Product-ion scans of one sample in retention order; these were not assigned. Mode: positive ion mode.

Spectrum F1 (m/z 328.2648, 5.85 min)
<328.2613, 100>
<326.2512, 39>
<184.0746, 18>
<186.0859, 13>
<159.0669, 13>
<185.0798, 13>
<172.0754, 12>
<228.1336, 9>
<303.9300, 7>
<202.1033, 5>
<81.0692, 5>
<120.0424, 5>
<160.0847, 4>
<326.3765, 4>

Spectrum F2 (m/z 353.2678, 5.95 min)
<172.0751, 100>
<186.0870, 32>
<173.0803, 28>
<199.0941, 18>
<159.0665, 17>
<270.1752, 15>
<160.0686, 14>
<331.2192, 14>
<239.0075, 13>
<214.1157, 10>
<198.0960, 10>
<184.0793, 10>
<228.1368, 9>

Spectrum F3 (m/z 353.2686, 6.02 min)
<172.0763, 100>
<173.0805, 58>
<159.0688, 29>
<228.1418, 26>
<163.1072, 25>
<186.0873, 22>
<351.2220, 18>
<200.1060, 17>
<289.1248, 16>

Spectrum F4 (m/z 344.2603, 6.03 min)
<344.2560, 100>
<342.2514, 23>
<162.0575, 18>
<184.0756, 15>
<159.0676, 13>
<121.0924, 9>
<186.0847, 8>
<188.0663, 8>
<326.2618, 8>
<229.1492, 6>
<172.0783, 5>

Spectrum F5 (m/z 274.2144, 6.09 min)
<274.2150, 100>
<258.1830, 32>
<272.2016, 23>
<175.0647, 14>
<259.1923, 14>
<172.0763, 14>
<260.2010, 7>
<243.1549, 7>
<210.0919, 6>
<174.0548, 5>
<188.0939, 5>
<197.1239, 4>
<254.1501, 4>
<173.0807, 4>

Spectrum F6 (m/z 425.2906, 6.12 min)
<425.2903, 100>
<289.0053, 34>
<423.3820, 8>
<232.9372, 7>
<289.9989, 7>
<242.1218, 6>
<173.1475, 6>
<332.9850, 6>
<228.9657, 5>
<215.1474, 5>
<274.8788, 5>

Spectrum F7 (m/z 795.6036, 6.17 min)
<409.2920, 100>
<410.2990, 32>
<211.1299, 10>
<360.3227, 7>
<346.1869, 6>
<411.3012, 6>
<793.5836, 6>
<199.9886, 5>
<469.3448, 4>
<399.2524, 4>
<240.1719, 4>
<288.1933, 4>
<289.2005, 4>
<409.0523, 4>

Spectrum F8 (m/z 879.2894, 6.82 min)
<471.1063, 100>
<473.1024, 56>
<472.1072, 25>
<172.1152, 18>
<474.1030, 9>
<286.0302, 6>
<116.0548, 6>
<268.0262, 3>
<537.4005, 2>
<655.4586, 2>

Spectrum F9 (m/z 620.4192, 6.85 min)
<620.4188, 100>
<577.3387, 13>
<270.1852, 10>
<362.3088, 10>
<222.9482, 10>
<240.9569, 9>
<219.1765, 8>
<295.1594, 8>
<323.1023, 8>
<495.2803, 8>
<186.9572, 6>
<537.4048, 6>
<578.3323, 6>
<261.1778, 6>

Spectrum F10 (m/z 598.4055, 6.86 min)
<598.3981, 100>
<596.2864, 32>
<286.1726, 9>
<596.1036, 9>
<457.2432, 9>
<571.6074, 8>
<316.2078, 8>
<296.1897, 8>
<344.0901, 7>
<284.1598, 7>
<331.1954, 7>
<396.3655, 7>
<411.1968, 6>
<425.2220, 6>

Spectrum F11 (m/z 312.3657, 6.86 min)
<175.0628, 100>
<188.0659, 94>
<146.0577, 48>
<174.0683, 37>
<229.2256, 36>
<210.1187, 35>
<189.0810, 34>
<172.0752, 32>
<170.8400, 30>
<144.1397, 28>
<184.0750, 28>
<156.0776, 27>
<198.1176, 27>
<69.0684, 26>

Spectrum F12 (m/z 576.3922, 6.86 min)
<288.1885, 100>
<147.1164, 91>
<253.1338, 77>
<345.1551, 74>
<302.1762, 70>
<307.1270, 70>
<458.2387, 70>
<133.0809, 65>
<309.1634, 65>
<289.0047, 63>
<299.2361, 63>
<361.1329, 63>
<573.4489, 63>
<538.3510, 58>

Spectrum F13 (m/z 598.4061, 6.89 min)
<598.3991, 100>
<596.2892, 16>
<546.1437, 9>
<574.4305, 8>
<179.0936, 7>
<289.1534, 7>
<331.1609, 6>
<333.1823, 6>
<421.2360, 6>
<177.1201, 6>
<260.1695, 6>
<439.2422, 5>
<569.3090, 5>
<594.6019, 5>

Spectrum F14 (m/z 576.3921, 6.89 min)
<576.3864, 100>
<410.1653, 5>
<538.3422, 5>
<97.1025, 5>
<573.3922, 5>
<89.0613, 5>
<116.0193, 5>
<462.7940, 4>
<417.2033, 4>
<227.0692, 4>
<177.1116, 4>
<196.0865, 4>
<242.9553, 4>
<411.1454, 4>

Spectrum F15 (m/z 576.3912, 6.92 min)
<576.3873, 100>
<240.9530, 4>
<422.2186, 4>
<305.0760, 4>
<429.2283, 4>
<389.1286, 4>
<279.1544, 3>
<286.1735, 3>
<409.1970, 3>
<200.1149, 3>
<276.0745, 3>
<259.1840, 3>
<411.1592, 3>
<533.3212, 3>

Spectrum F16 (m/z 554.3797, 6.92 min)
<554.3731, 100>
<191.0323, 7>
<199.0973, 7>
<552.4010, 6>
<424.3561, 6>
<313.1783, 5>
<340.3242, 5>
<284.1069, 5>
<550.6378, 5>
<293.2688, 4>
<265.0973, 4>

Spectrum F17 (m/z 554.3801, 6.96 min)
<554.3743, 100>
<340.3146, 13>
<299.2036, 12>
<313.1844, 10>
<481.1835, 9>
<475.7459, 7>
<102.0890, 7>
<191.1819, 6>
<551.6329, 6>
<199.1691, 6>
<123.1206, 5>
<133.0885, 5>
<205.1138, 5>
<299.3470, 5>

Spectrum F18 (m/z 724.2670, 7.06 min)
<685.4437, 100>
<683.2398, 37>
<686.4456, 33>
<685.2375, 15>
<684.2438, 13>
<686.2467, 6>
<667.2047, 5>
<399.0790, 3>
<333.0348, 3>
<669.2092, 2>

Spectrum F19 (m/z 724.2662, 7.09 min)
<685.4415, 100>
<686.4418, 27>
<683.2361, 23>
<684.2352, 12>
<685.2319, 11>
<686.2309, 3>
<667.2055, 3>
<495.2649, 2>

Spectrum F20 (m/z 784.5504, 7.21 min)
<122.0969, 100>
<124.0879, 12>
<123.0949, 11>
<608.3974, 5>
<607.3838, 5>
<270.1855, 4>
<495.2612, 4>
<450.2377, 4>
<159.8428, 4>
<139.0509, 4>
<219.1672, 3>
<552.3344, 3>
<496.2539, 3>
<122.9367, 3>

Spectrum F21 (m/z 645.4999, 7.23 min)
<645.4950, 100>
<472.1247, 10>
<312.2992, 7>
<342.2373, 7>

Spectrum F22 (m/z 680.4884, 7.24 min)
<551.3272, 100>
<607.3923, 87>
<495.2747, 62>
<439.2069, 25>
<383.1332, 22>
<552.3357, 19>
<608.3883, 19>
<440.2055, 16>
<663.4466, 13>
<664.4685, 13>
<630.1683, 10>
<496.2633, 10>
<327.0912, 9>
<678.4556, 9>

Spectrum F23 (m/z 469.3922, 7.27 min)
<469.3903, 100>
<172.1160, 20>
<311.2910, 9>
<116.0560, 8>
<368.3430, 6>
<437.1093, 5>
<369.3469, 5>
<267.2713, 4>
<269.1503, 4>
<286.0339, 4>
<449.4149, 4>
<467.5388, 3>
<260.0575, 3>
<429.3085, 3>

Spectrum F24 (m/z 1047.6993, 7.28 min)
<385.2452, 100>
<386.2504, 16>
<387.2444, 11>
<381.3274, 6>
<273.1213, 3>

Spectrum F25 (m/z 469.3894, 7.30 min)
<469.3842, 100>
<368.3524, 34>
<172.1124, 24>
<311.2954, 22>
<116.0548, 10>
<466.5413, 9>
<314.2149, 7>
<128.1419, 7>
<312.2899, 6>
<329.1674, 6>
<316.0706, 6>
<173.1213, 5>
<424.3665, 5>
<328.3122, 5>

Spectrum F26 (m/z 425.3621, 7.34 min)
<423.3234, 100>
<407.2944, 14>
<393.2635, 7>
<408.3000, 6>
<391.2565, 5>
<173.1294, 5>
<236.0491, 5>
<394.2851, 4>
<167.1601, 4>
<311.2274, 4>
<392.2842, 4>
<351.2310, 3>
<353.2288, 3>
<161.1337, 3>

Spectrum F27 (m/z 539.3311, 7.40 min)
<497.2750, 100>
<498.2767, 27>
<441.2034, 18>
<499.2807, 12>
<286.1799, 12>
<537.3812, 11>
<442.2039, 6>
<162.0493, 5>
<494.3815, 5>
<494.7073, 5>
<483.3077, 4>
<282.2705, 4>
<498.8380, 4>
<270.2362, 4>

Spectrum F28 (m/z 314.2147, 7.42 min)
<175.0613, 100>
<188.0711, 63>
<312.3662, 54>
<104.0489, 43>
<200.0598, 33>
<159.0647, 26>
<174.0487, 23>
<184.0654, 22>
<202.0883, 21>
<186.0410, 19>
<258.2183, 19>
<146.0559, 19>
<176.0603, 19>
<199.0957, 18>

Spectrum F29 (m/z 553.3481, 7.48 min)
<550.6307, 100>
<497.2764, 86>
<551.6304, 48>
<441.2123, 35>
<498.2769, 25>
<298.3506, 17>
<173.1144, 10>
<513.3934, 9>
<352.1550, 8>
<104.9752, 8>
<499.2816, 7>
<551.3715, 7>
<500.3171, 7>
<550.4828, 7>

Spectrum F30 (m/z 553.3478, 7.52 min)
<550.6329, 100>
<551.6322, 94>
<497.2794, 19>
<260.1562, 15>
<298.3493, 13>
<451.3631, 10>
<529.4583, 9>
<553.3472, 9>
<452.2708, 8>
<498.2854, 7>
<297.1575, 7>
<499.2629, 7>
<164.0206, 6>
<286.1958, 6>

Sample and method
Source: Pseudomonas aeruginosa
MS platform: microTOF LC
Study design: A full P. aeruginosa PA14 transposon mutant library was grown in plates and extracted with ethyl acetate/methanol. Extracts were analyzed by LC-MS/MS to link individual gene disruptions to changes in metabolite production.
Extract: ethyl acetate/methanol
Strain: PA14
Genotype: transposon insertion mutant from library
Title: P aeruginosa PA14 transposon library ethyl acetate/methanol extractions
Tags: proteomics
